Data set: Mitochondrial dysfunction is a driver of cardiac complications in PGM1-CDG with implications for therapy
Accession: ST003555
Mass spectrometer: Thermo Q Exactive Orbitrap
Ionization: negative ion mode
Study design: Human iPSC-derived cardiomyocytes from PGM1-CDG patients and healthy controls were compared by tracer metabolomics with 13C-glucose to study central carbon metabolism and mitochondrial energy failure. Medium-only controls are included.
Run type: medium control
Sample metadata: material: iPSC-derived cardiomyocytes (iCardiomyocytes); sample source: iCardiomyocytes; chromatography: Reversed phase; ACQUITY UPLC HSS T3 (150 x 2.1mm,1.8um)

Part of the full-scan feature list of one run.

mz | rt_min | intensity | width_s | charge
124.040 | 24.58 | 5.8e5 | 15 | -
210.159 | 24.58 | 5.1e5 | 11 | -
210.154 | 24.59 | 1.8e6 | 17 | 1
338.269 | 24.59 | 6.0e5 | 15 | -
497.323 | 24.59 | 5.3e5 | 29 | -
536.371 | 24.59 | 3.7e5 | 16 | -
226.139 | 24.62 | 2.0e6 | 19 | -
313.213 | 24.62 | 1.4e6 | 44 | -
251.176 | 24.64 | 1.6e6 | 15 | -
525.355 | 24.65 | 2.3e6 | 51 | 1
539.334 | 24.65 | 8.2e5 | 31 | -
481.328 | 24.66 | 5.4e5 | 14 | -
340.175 | 24.66 | 3.7e5 | 22 | -
212.165 | 24.67 | 4.4e6 | 22 | 1
574.387 | 24.67 | 1.2e6 | 11 | 1
347.233 | 24.67 | 1.1e6 | 13 | 1
359.226 | 24.67 | 4.5e5 | 23 | -
407.255 | 24.67 | 3.8e5 | 13 | -
327.192 | 24.67 | 3.7e5 | 30 | -
142.124 | 24.68 | 5.3e6 | 14 | -
191.108 | 24.69 | 7.5e5 | 14 | -
328.176 | 24.69 | 6.3e5 | 82 | -
340.285 | 24.69 | 5.1e5 | 17 | -
510.364 | 24.70 | 1.4e6 | 13 | -
171.103 | 24.70 | 6.2e5 | 46 | -
312.127 | 24.71 | 2.0e6 | 11 | 1
143.127 | 24.71 | 4.7e5 | 14 | -
342.227 | 24.72 | 1.0e7 | 15 | 1
244.155 | 24.72 | 2.0e6 | 17 | -
310.165 | 24.72 | 1.8e6 | 17 | 1
509.360 | 24.73 | 4.8e6 | 13 | -
147.030 | 24.74 | 6.8e5 | 174 | -
292.154 | 24.74 | 3.8e5 | 20 | -
240.124 | 24.75 | 1.3e6 | 22 | -
537.318 | 24.75 | 4.9e5 | 14 | -
100.934 | 24.76 | 8.8e6 | 21 | -
228.160 | 24.76 | 5.3e6 | 10 | -
183.139 | 24.76 | 1.5e6 | 12 | -
226.140 | 24.76 | 1.4e6 | 7 | -
454.281 | 24.76 | 6.5e5 | 10 | 1
301.213 | 24.76 | 5.5e5 | 29 | -
99.009 | 24.77 | 4.2e5 | 9 | -
511.339 | 24.78 | 2.9e6 | 19 | 1
345.210 | 24.78 | 6.0e5 | 21 | -
370.186 | 24.78 | 5.2e5 | 18 | -
226.155 | 24.78 | 4.3e5 | 6 | -
184.134 | 24.79 | 5.1e6 | 13 | 1
266.139 | 24.79 | 8.7e5 | 45 | -
166.124 | 24.79 | 8.4e5 | 13 | -
285.181 | 24.79 | 6.1e5 | 14 | -
140.145 | 24.79 | 4.9e5 | 12 | -
229.144 | 24.80 | 1.1e7 | 13 | 1
330.191 | 24.80 | 6.8e5 | 35 | -
456.296 | 24.80 | 5.9e5 | 11 | -
340.139 | 24.81 | 4.6e5 | 10 | -
510.392 | 24.82 | 1.8e6 | 13 | -
319.215 | 24.82 | 5.9e5 | 15 | -
156.106 | 24.82 | 4.8e5 | 10 | -
343.259 | 24.83 | 1.1e7 | 15 | 1
238.145 | 24.83 | 1.7e6 | 25 | -
113.097 | 24.83 | 5.4e5 | 54 | -
320.163 | 24.83 | 4.3e5 | 21 | -
344.207 | 24.84 | 3.8e6 | 19 | -
324.145 | 24.84 | 6.1e5 | 8 | -
287.149 | 24.84 | 3.7e5 | 28 | -
283.239 | 24.85 | 2.5e6 | 17 | -
199.134 | 24.85 | 1.1e6 | 17 | -
213.132 | 24.86 | 4.5e5 | 57 | -
242.176 | 24.87 | 5.8e6 | 15 | 1
511.395 | 24.87 | 5.8e5 | 13 | -
235.973 | 24.87 | 3.7e5 | 110 | -
238.108 | 24.88 | 9.1e5 | 13 | -
411.122 | 24.88 | 4.2e5 | 10 | -
284.242 | 24.88 | 3.8e5 | 14 | -
303.192 | 24.88 | 6.3e5 | 27 | -
138.092 | 24.88 | 5.9e5 | 13 | -
237.161 | 24.88 | 5.3e5 | 15 | -
289.165 | 24.89 | 7.6e5 | 34 | -
170.082 | 24.90 | 1.1e6 | 269 | -
209.118 | 24.90 | 7.9e5 | 33 | -
483.308 | 24.90 | 6.4e5 | 15 | -
160.106 | 24.90 | 5.8e5 | 212 | -
225.161 | 24.90 | 4.8e5 | 18 | -
312.181 | 24.91 | 3.8e6 | 23 | 1
243.171 | 24.91 | 2.5e6 | 14 | 1
142.087 | 24.91 | 7.5e5 | 99 | -
197.118 | 24.92 | 7.7e5 | 37 | -
352.157 | 24.92 | 5.7e5 | 41 | -
380.205 | 24.93 | 3.7e5 | 14 | -
356.207 | 24.94 | 2.7e6 | 29 | -
523.339 | 24.94 | 1.3e6 | 30 | 1
296.150 | 24.94 | 9.9e5 | 23 | -
359.290 | 24.94 | 4.6e5 | 57 | -
99.009 | 24.94 | 4.0e5 | 6 | -
267.171 | 24.94 | 3.7e5 | 24 | -
236.096 | 24.95 | 8.0e5 | 11 | -
222.150 | 24.96 | 1.3e6 | 28 | -
210.146 | 24.96 | 8.8e5 | 17 | -
357.210 | 24.97 | 4.9e5 | 24 | -
271.155 | 24.98 | 3.8e5 | 74 | -
213.150 | 24.99 | 1.1e6 | 14 | -
124.040 | 24.99 | 3.7e5 | 58 | -
298.165 | 25.00 | 1.2e6 | 30 | 1
256.119 | 25.00 | 6.2e5 | 18 | -
228.160 | 25.01 | 1.4e7 | 25 | 1
116.929 | 25.01 | 1.1e7 | 3 | -
158.119 | 25.01 | 6.2e6 | 44 | -
268.155 | 25.04 | 5.1e6 | 13 | 1
99.009 | 25.04 | 3.9e5 | 9 | -
358.222 | 25.05 | 2.3e6 | 24 | -
272.186 | 25.08 | 2.1e6 | 78 | 1
507.344 | 25.08 | 1.7e6 | 37 | 1
256.155 | 25.09 | 1.4e7 | 13 | 1
116.929 | 25.09 | 1.2e7 | 13 | -
159.103 | 25.09 | 6.7e6 | 45 | -
116.921 | 25.09 | 4.7e6 | 252 | -
227.176 | 25.09 | 2.5e6 | 44 | -
113.926 | 25.09 | 2.1e6 | 62 | -
574.387 | 25.09 | 7.3e5 | 13 | 1
354.191 | 25.10 | 2.3e6 | 11 | 1
347.233 | 25.10 | 1.7e6 | 14 | 1
225.150 | 25.10 | 1.1e6 | 15 | -
407.255 | 25.10 | 6.5e5 | 15 | -
327.264 | 25.10 | 3.8e5 | 17 | -
424.306 | 25.11 | 4.7e5 | 17 | -
223.095 | 25.12 | 4.5e6 | 15 | 1
354.264 | 25.12 | 3.9e5 | 16 | -
254.176 | 25.13 | 6.0e6 | 17 | 1
199.145 | 25.14 | 4.4e5 | 17 | -
367.296 | 25.15 | 1.3e6 | 15 | 1
282.199 | 25.15 | 5.4e5 | 10 | -
305.098 | 25.15 | 5.0e5 | 16 | -
304.176 | 25.15 | 4.2e5 | 25 | -
183.139 | 25.17 | 1.3e6 | 17 | -
255.171 | 25.17 | 6.3e5 | 17 | -
166.087 | 25.18 | 3.9e5 | 21 | -
453.370 | 25.19 | 3.8e5 | 30 | -
295.202 | 25.20 | 1.3e7 | 13 | 1
303.228 | 25.20 | 2.3e6 | 14 | 1
239.176 | 25.20 | 1.4e6 | 13 | -
187.134 | 25.20 | 5.3e5 | 14 | -
522.355 | 25.21 | 1.9e6 | 13 | 1
285.218 | 25.23 | 5.8e5 | 17 | -
295.238 | 25.23 | 5.0e5 | 18 | -
290.197 | 25.23 | 4.7e5 | 38 | -
143.108 | 25.24 | 6.9e6 | 3 | -
155.002 | 25.24 | 1.5e6 | 255 | -
130.087 | 25.24 | 3.7e5 | 174 | -
298.275 | 25.25 | 5.7e5 | 15 | -
210.147 | 25.26 | 1.9e6 | 3 | -
284.150 | 25.26 | 1.9e6 | 10 | 1
295.155 | 25.26 | 6.5e5 | 11 | -
230.176 | 25.26 | 4.9e5 | 17 | -
94.981 | 25.26 | 3.9e5 | 24 | -
239.129 | 25.26 | 3.9e5 | 14 | -
153.092 | 25.27 | 1.2e6 | 30 | -
208.101 | 25.27 | 7.2e5 | 9 | -
201.150 | 25.27 | 7.0e5 | 12 | -
211.153 | 25.28 | 1.1e7 | 21 | -
214.181 | 25.28 | 1.6e6 | 336 | -
157.087 | 25.28 | 1.6e6 | 250 | -
341.215 | 25.28 | 1.2e6 | 19 | -
285.190 | 25.28 | 4.8e5 | 33 | -
372.202 | 25.29 | 6.1e5 | 17 | -
220.134 | 25.29 | 4.7e5 | 26 | -
422.291 | 25.29 | 4.2e5 | 18 | -
194.155 | 25.29 | 4.1e5 | 22 | -
302.233 | 25.29 | 3.7e5 | 17 | -
127.001 | 25.30 | 1.8e6 | 234 | -
143.108 | 25.31 | 1.3e7 | 13 | 1
340.212 | 25.31 | 6.5e6 | 18 | -
159.103 | 25.31 | 5.9e6 | 213 | -
284.186 | 25.31 | 2.7e6 | 33 | -
209.106 | 25.31 | 1.3e6 | 11 | -
225.111 | 25.31 | 4.4e5 | 10 | -
264.160 | 25.32 | 8.7e5 | 21 | -
143.071 | 25.33 | 7.1e5 | 82 | -
383.291 | 25.33 | 3.8e5 | 22 | -
237.161 | 25.34 | 4.5e5 | 20 | -
210.155 | 25.34 | 4.1e5 | 13 | -
296.186 | 25.35 | 1.2e7 | 18 | 1
301.213 | 25.35 | 1.6e6 | 16 | 1
241.192 | 25.35 | 1.1e6 | 15 | -
289.185 | 25.35 | 9.8e5 | 59 | -
151.076 | 25.35 | 6.4e5 | 14 | -
507.417 | 25.35 | 4.8e5 | 7 | -
98.061 | 25.36 | 4.1e6 | 39 | -
207.150 | 25.36 | 1.6e6 | 15 | 1
411.322 | 25.36 | 1.0e6 | 17 | 1
328.249 | 25.36 | 5.7e5 | 12 | -
378.189 | 25.36 | 4.6e5 | 12 | -
297.218 | 25.37 | 1.8e6 | 35 | -
592.470 | 25.37 | 5.0e5 | 8 | -
293.187 | 25.38 | 5.8e5 | 32 | -
277.192 | 25.38 | 4.7e5 | 19 | -
240.152 | 25.39 | 4.5e5 | 8 | -
288.181 | 25.40 | 5.5e6 | 64 | -
226.181 | 25.40 | 2.0e6 | 17 | 1
312.127 | 25.40 | 1.6e6 | 11 | 1
427.345 | 25.40 | 4.7e5 | 11 | -
303.192 | 25.41 | 1.9e6 | 20 | -
154.124 | 25.41 | 9.9e5 | 11 | -
606.486 | 25.42 | 5.7e5 | 9 | -
539.371 | 25.42 | 3.7e5 | 14 | -
184.171 | 25.43 | 2.2e6 | 12 | 1
536.371 | 25.43 | 7.2e5 | 9 | 1
537.355 | 25.43 | 6.7e5 | 9 | 1
236.202 | 25.43 | 6.7e5 | 11 | -
341.207 | 25.43 | 4.7e5 | 48 | -
241.157 | 25.43 | 4.0e5 | 10 | -
481.328 | 25.44 | 3.1e6 | 7 | 1
467.313 | 25.44 | 2.5e6 | 12 | 1
503.310 | 25.44 | 7.8e5 | 8 | -
521.360 | 25.44 | 7.5e5 | 10 | -
489.295 | 25.44 | 6.8e5 | 11 | -
451.318 | 25.44 | 5.1e5 | 11 | -
538.386 | 25.44 | 3.9e5 | 13 | -
372.258 | 25.44 | 3.6e5 | 18 | -
322.163 | 25.45 | 3.5e6 | 13 | 1
413.302 | 25.45 | 1.8e6 | 15 | 1
399.286 | 25.45 | 8.7e5 | 16 | 1
171.122 | 25.45 | 8.0e5 | 14 | -
272.150 | 25.45 | 4.0e5 | 14 | -
85.030 | 25.46 | 9.1e5 | 22 | -
210.114 | 25.46 | 6.2e5 | 34 | -
266.176 | 25.47 | 7.7e6 | 86 | 1
257.187 | 25.48 | 4.4e6 | 16 | 1
317.207 | 25.48 | 2.3e6 | 16 | 1
498.355 | 25.48 | 1.9e6 | 10 | 1
171.150 | 25.48 | 1.7e6 | 13 | -
385.306 | 25.48 | 1.2e6 | 17 | 1
233.118 | 25.48 | 1.0e6 | 13 | -
253.144 | 25.48 | 4.3e5 | 13 | -
119.035 | 25.49 | 4.1e6 | 270 | -
484.339 | 25.49 | 1.0e6 | 16 | 1
469.328 | 25.49 | 8.2e5 | 11 | -
280.155 | 25.49 | 7.6e5 | 51 | -
342.191 | 25.50 | 6.9e5 | 63 | -
269.195 | 25.50 | 6.9e5 | 16 | -
350.233 | 25.55 | 1.1e6 | 12 | 1
318.183 | 25.55 | 8.3e5 | 21 | -
194.119 | 25.55 | 5.1e5 | 97 | -
142.124 | 25.56 | 6.6e6 | 16 | 1
523.376 | 25.56 | 4.1e6 | 7 | 1
73.030 | 25.56 | 3.9e6 | 5 | -
509.360 | 25.56 | 3.0e6 | 16 | 1
139.076 | 25.56 | 1.9e6 | 16 | -
525.391 | 25.56 | 1.8e6 | 6 | 1
320.199 | 25.56 | 4.7e5 | 18 | -
344.243 | 25.56 | 1.1e7 | 18 | 1
284.223 | 25.56 | 7.9e6 | 21 | 1
511.376 | 25.56 | 1.4e6 | 18 | 1
325.212 | 25.56 | 1.2e6 | 31 | -
284.132 | 25.56 | 1.0e6 | 12 | -
370.223 | 25.56 | 9.8e5 | 41 | 1
524.407 | 25.56 | 8.7e5 | 10 | 1
510.392 | 25.56 | 8.0e5 | 17 | 1
386.254 | 25.56 | 5.7e5 | 20 | -
370.259 | 25.56 | 3.9e5 | 21 | -
198.150 | 25.57 | 2.8e6 | 21 | 1
266.212 | 25.57 | 5.7e5 | 13 | -
343.259 | 25.58 | 1.3e7 | 17 | 1
283.239 | 25.58 | 3.2e6 | 18 | -
424.305 | 25.58 | 4.2e5 | 17 | -
337.285 | 25.60 | 1.1e6 | 21 | 1
73.030 | 25.61 | 3.7e6 | 4 | -
339.228 | 25.61 | 1.8e6 | 29 | -
222.113 | 25.61 | 7.2e5 | 29 | -
284.242 | 25.61 | 5.8e5 | 16 | -
319.215 | 25.62 | 5.9e5 | 17 | -
427.354 | 25.62 | 4.9e5 | 16 | -
373.270 | 25.62 | 4.6e5 | 21 | -
340.231 | 25.64 | 4.2e5 | 28 | -
127.113 | 25.67 | 4.4e5 | 21 | -
211.134 | 25.68 | 1.1e7 | 16 | 1
145.087 | 25.68 | 1.6e6 | 124 | -
73.030 | 25.72 | 3.8e6 | 4 | -
183.139 | 25.72 | 1.7e6 | 21 | 1
298.274 | 25.72 | 1.3e6 | 27 | -
302.197 | 25.73 | 1.8e6 | 17 | -
267.207 | 25.73 | 7.9e5 | 32 | -
193.123 | 25.73 | 5.8e5 | 17 | -
328.285 | 25.74 | 1.1e7 | 15 | 1
282.171 | 25.74 | 2.7e6 | 27 | 1
379.223 | 25.74 | 4.4e5 | 13 | -
73.030 | 25.75 | 3.5e6 | 5 | -
201.150 | 25.75 | 1.7e6 | 12 | -
196.171 | 25.78 | 1.4e6 | 12 | -
284.214 | 25.79 | 4.0e5 | 25 | -
351.228 | 25.79 | 5.1e5 | 19 | -
337.212 | 25.79 | 4.5e5 | 24 | -
371.254 | 25.80 | 2.6e6 | 15 | -
327.228 | 25.80 | 2.2e6 | 18 | 1
315.180 | 25.80 | 4.4e5 | 11 | -
286.202 | 25.81 | 1.7e6 | 36 | -
338.196 | 25.81 | 8.4e5 | 21 | -
240.124 | 25.81 | 6.0e5 | 54 | -
381.239 | 25.81 | 4.8e5 | 83 | -
324.181 | 25.81 | 3.9e5 | 63 | -
73.030 | 25.83 | 3.7e6 | 2 | -
219.143 | 25.83 | 6.9e5 | 292 | -
185.043 | 25.83 | 4.3e5 | 190 | -
282.199 | 25.84 | 3.8e5 | 20 | -
223.134 | 25.84 | 3.8e5 | 16 | -
169.012 | 25.85 | 5.3e5 | 228 | -
223.020 | 25.86 | 1.8e6 | 191 | -
298.165 | 25.86 | 1.5e6 | 13 | 1
372.258 | 25.86 | 5.3e5 | 15 | -
312.217 | 25.87 | 2.7e6 | 19 | 1
262.144 | 25.87 | 7.1e5 | 12 | -
265.200 | 25.88 | 6.8e5 | 20 | -
359.254 | 25.89 | 2.5e6 | 16 | 1
292.155 | 25.89 | 1.6e6 | 12 | 1
357.238 | 25.89 | 1.5e6 | 30 | -
368.207 | 25.89 | 4.2e5 | 92 | -
252.197 | 25.90 | 1.9e6 | 28 | 1
526.386 | 25.90 | 5.1e5 | 14 | -
248.165 | 25.90 | 4.1e5 | 50 | -
251.213 | 25.91 | 1.4e6 | 22 | -
155.108 | 25.91 | 4.9e5 | 18 | -
445.187 | 25.91 | 4.1e5 | 12 | -
354.191 | 25.92 | 1.4e6 | 14 | 1
325.201 | 25.92 | 1.3e6 | 13 | 1
417.275 | 25.92 | 3.8e5 | 16 | -
308.186 | 25.93 | 1.4e6 | 19 | 1
264.197 | 25.94 | 3.6e6 | 21 | -
102.056 | 25.94 | 2.8e6 | 16 | -
252.160 | 25.94 | 1.3e6 | 85 | -
223.028 | 25.94 | 1.1e6 | 10 | -
250.217 | 25.94 | 3.9e5 | 12 | -
239.059 | 25.95 | 3.9e6 | 12 | 1
310.202 | 25.96 | 1.1e7 | 13 | 1
228.160 | 25.96 | 7.7e6 | 17 | 1
192.139 | 25.96 | 3.6e6 | 21 | 1
329.244 | 25.96 | 3.2e6 | 15 | 1
240.059 | 25.96 | 5.6e5 | 11 | -
392.205 | 25.96 | 3.8e5 | 11 | -
240.197 | 25.97 | 8.4e5 | 14 | -
327.264 | 25.97 | 6.7e5 | 13 | -
186.150 | 25.99 | 8.2e5 | 26 | -
469.365 | 25.99 | 4.1e5 | 36 | -
316.212 | 26.00 | 1.5e6 | 21 | -
293.223 | 26.00 | 7.3e5 | 15 | -
281.223 | 26.02 | 4.1e6 | 19 | -
155.071 | 26.02 | 1.4e6 | 225 | -
335.233 | 26.02 | 1.2e6 | 37 | 1
415.317 | 26.02 | 7.6e5 | 32 | -
196.098 | 26.02 | 5.9e5 | 49 | -
181.123 | 26.03 | 1.0e6 | 22 | -
329.215 | 26.03 | 8.9e5 | 24 | -
495.344 | 26.03 | 5.4e5 | 25 | -
401.338 | 26.04 | 1.0e6 | 16 | -
357.210 | 26.04 | 4.2e5 | 38 | -
334.249 | 26.05 | 6.8e6 | 13 | 1
561.403 | 26.05 | 7.6e5 | 12 | 1
116.929 | 26.06 | 9.3e6 | 173 | -
208.134 | 26.06 | 6.0e6 | 21 | -
292.191 | 26.06 | 3.4e6 | 12 | 1
282.226 | 26.06 | 6.4e5 | 18 | -
306.171 | 26.06 | 4.5e5 | 14 | -
366.301 | 26.07 | 5.1e5 | 14 | -
243.160 | 26.09 | 1.0e6 | 11 | -
209.138 | 26.09 | 6.8e5 | 22 | -
299.186 | 26.10 | 1.2e6 | 13 | -
322.202 | 26.10 | 9.8e5 | 16 | 1
372.202 | 26.11 | 6.3e5 | 29 | -
521.360 | 26.11 | 3.8e5 | 16 | -
327.192 | 26.12 | 4.6e5 | 20 | -
354.227 | 26.13 | 6.6e6 | 14 | 1
299.197 | 26.14 | 5.2e5 | 18 | -
237.137 | 26.14 | 4.2e5 | 27 | -
283.103 | 26.15 | 2.7e6 | 85 | -
241.156 | 26.15 | 7.6e5 | 21 | -
223.083 | 26.15 | 6.6e5 | 82 | -
224.171 | 26.15 | 4.4e5 | 9 | -
187.134 | 26.16 | 9.2e5 | 16 | -
393.348 | 26.17 | 7.8e5 | 16 | -
221.166 | 26.17 | 4.5e5 | 14 | -
368.316 | 26.19 | 9.0e5 | 13 | 1
382.223 | 26.19 | 4.7e5 | 62 | -
234.134 | 26.19 | 3.9e5 | 275 | -
365.244 | 26.20 | 2.7e6 | 14 | 1
345.275 | 26.20 | 1.5e6 | 24 | 1
296.132 | 26.20 | 1.3e6 | 17 | -
303.228 | 26.21 | 5.3e5 | 18 | -
279.171 | 26.21 | 4.1e5 | 14 | -
395.255 | 26.24 | 9.4e5 | 13 | -
224.075 | 26.25 | 6.7e5 | 16 | -
266.212 | 26.26 | 5.8e6 | 14 | 1
224.129 | 26.26 | 1.6e6 | 26 | 1
318.228 | 26.26 | 8.2e5 | 29 | -
326.233 | 26.27 | 1.3e7 | 14 | 1
383.254 | 26.27 | 5.4e6 | 16 | 1
142.124 | 26.27 | 5.2e6 | 13 | -
140.108 | 26.27 | 2.6e6 | 14 | -
279.207 | 26.27 | 1.9e6 | 18 | 1
493.365 | 26.27 | 6.4e5 | 15 | -
302.189 | 26.27 | 4.4e5 | 14 | -
525.391 | 26.27 | 4.1e5 | 14 | -
327.200 | 26.27 | 3.8e5 | 61 | -
